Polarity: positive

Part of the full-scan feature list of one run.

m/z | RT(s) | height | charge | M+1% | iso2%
462.005 | 58 | 1.5e2 | - | - | -
396.043 | 59 | 1.0e3 | 1 | 20 | 22
475.997 | 59 | 6.6e2 | 1 | 18 | 27
196.040 | 59 | 6.5e2 | - | - | -
358.089 | 59 | 6.2e2 | 1 | 17 | 15
818.103 | 59 | 3.4e2 | 1 | 33 | 30
836.075 | 59 | 3.2e2 | 1 | 37 | 55
968.963 | 59 | 2.8e2 | 1 | 35 | 79
802.127 | 59 | 2.1e2 | 1 | 48 | -
585.098 | 59 | 2.0e2 | 1 | 24 | 27
950.995 | 59 | 1.5e2 | 1 | 39 | -
834.081 | 59 | 1.5e2 | 1 | 50 | -
804.112 | 59 | 1.4e2 | - | - | -
116.067 | 59 | 2.9e2 | 1 | 12 | -
460.014 | 59 | 1.8e2 | 1 | 29 | -
493.965 | 60 | 2.4e2 | - | - | -
495.961 | 60 | 1.4e2 | - | - | -
230.983 | 62 | 1.5e2 | - | - | -
231.968 | 70 | 2.7e2 | - | - | -
229.963 | 70 | 1.5e2 | - | - | -
322.960 | 70 | 1.5e2 | 1 | 18 | -
324.961 | 71 | 5.0e2 | 1 | 12 | 45
236.948 | 71 | 1.7e2 | - | - | -
233.961 | 71 | 1.4e2 | - | - | -
177.036 | 75 | 2.7e2 | - | - | -
141.956 | 75 | 2.3e2 | - | - | -
118.083 | 78 | 2.2e2 | 1 | 9 | -
479.947 | 78 | 2.2e2 | - | - | -
348.060 | 79 | 1.9e2 | - | - | -
184.981 | 83 | 2.3e2 | - | - | -
143.956 | 84 | 3.6e2 | 1 | 7 | -
308.075 | 87 | 2.0e3 | - | - | -
309.085 | 87 | 4.7e2 | - | - | -
310.079 | 87 | 2.6e2 | - | - | -
179.044 | 88 | 2.0e2 | 1 | 12 | -
289.972 | 90 | 2.8e2 | 1 | 14 | 53
440.969 | 91 | 2.8e2 | - | - | -
186.971 | 91 | 1.4e2 | - | - | -
685.987 | 94 | 1.8e2 | 1 | 25 | 49
196.041 | 96 | 3.4e2 | 1 | 10 | 14
